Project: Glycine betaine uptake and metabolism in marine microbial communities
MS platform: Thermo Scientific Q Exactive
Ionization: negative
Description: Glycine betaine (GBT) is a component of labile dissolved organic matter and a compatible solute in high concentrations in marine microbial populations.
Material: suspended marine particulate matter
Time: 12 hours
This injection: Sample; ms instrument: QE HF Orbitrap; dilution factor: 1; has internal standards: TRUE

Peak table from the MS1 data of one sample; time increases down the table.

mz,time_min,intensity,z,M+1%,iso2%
60.9786,2.84,2.4e5,-,-,-
114.0675,2.85,1.7e5,-,-,-
90.9701,2.88,1.4e5,-,-,-
107.0370,2.91,1.2e5,-,-,-
189.0773,2.91,1.0e5,-,-,-
131.0351,2.95,3.5e5,-,-,-
60.9737,2.95,2.0e5,-,-,-
61.0095,2.95,1.6e5,-,-,-
93.0445,2.95,1.5e5,-,-,-
114.9350,2.96,6.6e5,-,-,-
138.0186,2.96,2.4e5,-,-,-
164.0344,2.96,2.3e5,-,-,-
339.9040,2.98,5.2e5,-,-,-
194.9051,2.98,3.4e5,-,-,-
133.9906,2.98,2.2e5,-,-,-
102.0548,2.98,1.8e5,-,-,-
188.9387,2.98,1.3e5,-,-,-
122.9663,2.99,1.6e5,-,-,-
325.1842,2.99,1.3e5,-,-,-
61.0269,3.02,3.3e5,-,-,-
87.0075,3.02,9.8e4,-,-,-
60.9790,3.04,3.3e5,-,-,-
146.9649,3.05,1.3e5,-,-,-
80.0105,3.07,1.6e5,-,-,-
89.0231,3.07,9.2e4,-,-,-
61.0166,3.08,9.7e5,-,-,-
74.0234,3.08,1.4e5,-,-,-
87.0187,3.08,1.2e5,-,-,-
162.9591,3.13,2.1e5,-,-,-
560.8760,3.13,1.5e5,-,-,-
60.8694,3.15,7.6e5,-,-,-
227.8673,3.15,2.1e5,-,-,-
63.9994,3.15,1.7e5,-,-,-
239.1397,3.15,1.4e5,-,-,-
61.0023,3.18,6.8e5,-,-,-
146.9649,3.18,1.1e5,-,-,-
143.0701,3.18,9.8e4,-,-,-
150.0663,3.19,4.4e5,-,-,-
61.0358,3.19,3.4e5,-,-,-
185.0819,3.19,1.5e5,-,-,-
